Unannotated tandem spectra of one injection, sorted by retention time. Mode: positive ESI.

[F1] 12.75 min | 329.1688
69.071; 3.8
187.079; 8.2
189.055; 4.2
199.112; 15.5
201.055; 3.7
203.070; 4.0
211.110; 5.9
213.054; 6.5
213.085; 3.6
221.081; 4.4
227.073; 6.6
227.107; 26.8
228.110; 4.1
229.122; 7.3
231.063; 3.3
241.116; 3.6
245.083; 4.6
255.100; 100.0
256.104; 18.0
273.113; 8.1
311.163; 13.6
312.162; 5.6

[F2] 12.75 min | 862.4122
97.065; 24.0
109.101; 5.2
207.064; 11.4
255.101; 5.3
269.118; 18.4
270.120; 4.3
273.111; 30.2
274.109; 7.1
287.129; 71.8
288.133; 12.6
291.124; 7.6
305.138; 10.3
327.157; 11.3
329.174; 100.0
330.179; 17.0
345.173; 13.6
389.197; 54.6
390.198; 12.0
405.188; 5.3
406.221; 4.4
440.229; 54.0
441.235; 14.2

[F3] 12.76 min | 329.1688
69.070; 3.1
187.075; 7.8
189.057; 6.2
199.112; 15.2
200.116; 2.7
203.071; 7.8
211.113; 5.7
213.057; 4.3
221.081; 3.3
227.107; 29.2
228.113; 4.4
229.080; 2.5
229.125; 8.1
231.065; 5.0
241.120; 3.0
245.081; 4.5
255.103; 100.0
256.104; 16.5
269.116; 5.3
273.111; 6.4
311.165; 16.2
312.170; 5.8

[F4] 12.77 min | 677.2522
151.069; 0.9
237.178; 2.0
237.241; 1.1
238.183; 0.9
517.112; 23.0
518.118; 5.4
519.123; 1.1
531.127; 2.0
535.127; 8.2
536.137; 2.3
537.110; 0.8
547.124; 1.4
565.214; 0.8
591.270; 0.8
620.283; 0.8
641.236; 8.4
642.253; 3.4
643.223; 1.5
659.251; 29.5
660.249; 11.2
661.265; 3.2
677.260; 100.0

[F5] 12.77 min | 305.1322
81.070; 8.8
85.061; 5.1
187.038; 34.1
188.044; 4.9
189.056; 49.2
190.057; 4.9
196.084; 5.3
201.051; 11.5
207.066; 9.5
213.056; 20.8
223.111; 6.8
227.072; 16.5
231.069; 5.6
240.084; 9.5
241.123; 27.7
242.123; 7.1
243.107; 11.7
254.093; 6.6
269.117; 100.0
270.119; 23.4
271.130; 5.4
287.131; 18.4

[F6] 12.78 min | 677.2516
151.042; 0.9
237.180; 0.8
257.248; 0.9
517.111; 18.8
517.283; 0.9
518.115; 4.5
519.115; 1.1
531.131; 2.6
535.127; 5.1
536.134; 1.5
537.159; 0.9
549.147; 0.9
565.139; 1.0
585.183; 0.9
617.123; 0.8
641.245; 6.5
642.237; 3.2
659.249; 29.1
660.253; 12.6
661.256; 2.6
662.276; 0.8
677.258; 100.0

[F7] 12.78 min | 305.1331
81.071; 8.0
85.064; 6.8
161.058; 9.7
175.066; 6.1
187.040; 35.8
189.055; 53.4
201.061; 10.4
203.068; 6.5
207.065; 19.8
213.054; 15.8
213.128; 6.5
225.121; 7.0
226.099; 6.5
227.071; 17.8
231.096; 13.8
240.082; 15.8
241.122; 27.8
243.100; 13.9
269.119; 100.0
270.121; 21.8
287.128; 26.4
288.141; 6.3

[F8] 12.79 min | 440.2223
95.086; 17.3
97.065; 11.8
109.101; 71.2
189.057; 28.2
201.056; 15.1
203.068; 12.8
207.068; 87.8
213.053; 14.6
219.067; 15.1
221.082; 65.1
231.067; 12.1
245.080; 19.4
255.101; 81.1
256.104; 16.3
269.117; 62.8
273.114; 77.6
274.115; 18.5
287.128; 19.1
311.163; 100.0
312.169; 32.1
329.174; 65.1
330.182; 12.0

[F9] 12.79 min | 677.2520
151.042; 1.4
237.185; 1.2
347.190; 0.8
493.173; 0.8
517.116; 17.3
518.112; 4.8
531.119; 1.1
535.120; 6.7
536.131; 2.8
537.137; 1.1
547.116; 1.1
548.133; 0.8
585.249; 0.8
641.244; 5.3
642.239; 3.5
642.340; 1.4
643.244; 0.8
659.250; 25.5
660.248; 10.6
660.353; 2.9
661.252; 2.1
677.261; 100.0

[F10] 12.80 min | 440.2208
69.069; 15.6
109.102; 71.4
189.056; 20.4
201.054; 11.0
203.070; 16.9
207.066; 100.0
219.066; 12.8
221.082; 56.3
227.103; 11.1
229.083; 12.8
229.120; 11.6
245.082; 24.5
255.101; 64.3
269.117; 71.6
270.118; 13.0
273.112; 75.3
274.113; 14.6
287.133; 22.0
311.165; 91.8
312.168; 15.3
329.173; 45.7
330.177; 16.9

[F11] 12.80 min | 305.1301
81.070; 7.9
85.065; 10.4
95.092; 6.0
105.069; 7.2
187.038; 39.3
188.045; 6.6
189.054; 55.6
190.060; 6.1
201.055; 7.4
203.071; 7.8
207.069; 14.5
213.056; 26.6
223.117; 7.5
227.071; 13.9
240.077; 15.7
241.121; 36.3
243.101; 11.2
254.093; 6.3
259.131; 6.3
269.118; 100.0
270.124; 22.6
287.127; 33.0

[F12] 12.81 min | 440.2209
69.068; 14.0
95.085; 15.4
109.102; 44.9
187.043; 9.0
189.056; 36.5
203.068; 16.8
207.067; 100.0
208.069; 9.3
213.056; 12.3
217.096; 8.7
219.067; 13.1
221.082; 48.4
245.083; 16.6
255.104; 49.6
269.117; 50.5
273.113; 56.4
274.117; 13.1
287.127; 26.0
311.162; 85.4
312.169; 12.5
327.155; 12.3
329.173; 31.2

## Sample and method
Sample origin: Eremophila subteretifolia
Acquired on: micrOTOF-Q II
Preparation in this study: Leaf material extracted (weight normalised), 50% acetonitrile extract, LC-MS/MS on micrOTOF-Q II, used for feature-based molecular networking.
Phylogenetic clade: h14
Material: leaf extract
Setting: southwestern temperate
Title: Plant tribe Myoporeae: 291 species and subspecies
